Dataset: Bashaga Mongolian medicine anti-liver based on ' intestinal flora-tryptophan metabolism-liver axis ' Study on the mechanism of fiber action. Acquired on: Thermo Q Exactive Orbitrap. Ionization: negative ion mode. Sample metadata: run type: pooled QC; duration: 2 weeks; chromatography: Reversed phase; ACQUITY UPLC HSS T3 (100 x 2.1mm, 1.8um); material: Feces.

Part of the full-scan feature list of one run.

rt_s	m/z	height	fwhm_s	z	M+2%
268	167.1432	3.5e5	7	-	-
268	354.0093	2.8e5	11	-	-
268	321.1707	2.8e5	15	-	-
268	369.0912	2.7e5	9	-	-
268	453.2343	2.1e5	11	-	-
268	500.2978	1.8e5	9	1	-
268	459.2754	1.8e5	11	-	-
268	565.2832	1.7e5	15	-	-
268	319.0403	1.6e5	9	-	-
268	449.3273	1.2e5	9	-	-
268	331.1554	1.2e5	20	-	-
268	547.2942	1.2e5	11	-	-
268	539.2686	9.2e4	20	-	-
268	459.3116	8.3e4	20	-	-
268	511.2732	8.1e4	22	-	-
268	372.2473	8.0e4	26	-	-
268	379.2490	7.4e4	15	-	-
268	525.2887	6.4e4	17	-	-
268	313.2023	6.3e4	26	-	-
268	352.2212	6.0e4	55	-	-
268	180.8302	5.9e4	29	-	-
268	335.2229	5.9e4	18	-	-
270	671.2755	4.9e5	11	1	-
270	675.3064	4.5e5	13	1	-
270	473.2912	3.4e5	11	1	-
270	346.0594	2.8e5	9	-	-
270	685.2532	1.1e5	13	-	-
270	431.1735	9.4e4	20	-	-
270	505.2810	7.6e4	13	-	-
270	134.0348	5.8e4	79	-	-
270	122.0345	5.1e4	20	-	-
272	299.1864	4.1e5	9	1	-
272	359.2805	3.4e5	11	1	-
272	379.2126	3.3e5	9	-	-
272	475.3069	2.2e5	13	-	-
272	341.1970	2.0e5	11	-	-
272	477.3223	1.8e5	20	1	-
272	399.2368	1.6e5	11	-	-
272	176.8360	1.5e5	15	-	-
272	507.3326	1.1e5	11	-	-
272	394.2443	9.2e4	11	-	-
272	417.2646	8.9e4	13	-	-
272	355.2124	8.7e4	13	-	-
272	146.9602	8.5e4	39	-	-
272	385.1687	8.0e4	13	-	-
272	419.2802	7.4e4	18	-	-
272	537.2532	6.8e4	9	-	-
272	439.1794	6.8e4	39	-	-
272	557.3136	6.7e4	11	-	-
272	345.1711	5.4e4	15	-	-
272	416.2269	5.2e4	13	-	-
272	523.3635	5.0e4	11	-	-
272	374.2626	4.2e4	15	-	-
274	124.8900	5.1e5	13	-	-
274	551.2688	4.4e5	11	1	-
274	365.2333	4.3e5	9	-	-
274	253.1444	4.0e5	13	1	-
274	170.8832	3.7e5	44	-	-
274	485.2910	3.4e5	11	1	-
274	325.2019	2.6e5	11	-	-
274	551.3036	1.9e5	13	-	-
274	475.2684	1.7e5	13	1	-
274	397.1669	1.7e5	9	-	-
274	280.6223	1.5e5	18	-	-
274	539.3037	1.5e5	15	-	-
274	519.3331	1.5e5	13	1	-
274	178.8331	1.5e5	11	-	-
274	497.3487	1.4e5	13	-	-
274	286.6222	1.4e5	11	-	-
274	188.8939	1.3e5	79	-	-
274	225.9262	1.3e5	13	-	-
274	535.2735	1.3e5	13	-	-
274	327.1814	1.3e5	9	-	-
274	145.8611	1.2e5	18	-	-
274	363.1816	1.1e5	15	-	-
274	361.2022	1.1e5	11	-	-
274	524.3066	1.0e5	9	-	-
274	333.2072	9.4e4	24	-	-
274	408.1777	9.3e4	9	-	-
274	161.8747	9.0e4	11	-	-
274	166.8908	7.9e4	31	-	-
274	306.8156	7.7e4	13	-	-
274	509.3482	7.7e4	42	-	-
274	515.3017	7.0e4	22	-	-
274	369.1376	6.9e4	9	-	-
274	316.7390	6.8e4	18	-	-
274	120.8976	6.6e4	13	-	-
274	279.7966	6.5e4	13	-	-
274	493.2801	5.2e4	22	-	-
274	515.3223	5.2e4	11	-	-
274	401.1998	5.0e4	9	-	-
274	395.2077	4.9e4	22	-	-
274	611.3444	4.8e4	24	-	-
274	465.3049	4.1e4	13	-	-
276	855.4741	1.2e5	13	1	-
279	293.1395	2.0e5	7	-	-
279	912.5032	1.2e5	9	-	-
279	391.2490	5.5e4	9	-	-
279	415.2339	5.4e4	13	-	-
279	554.2877	4.2e4	11	-	-
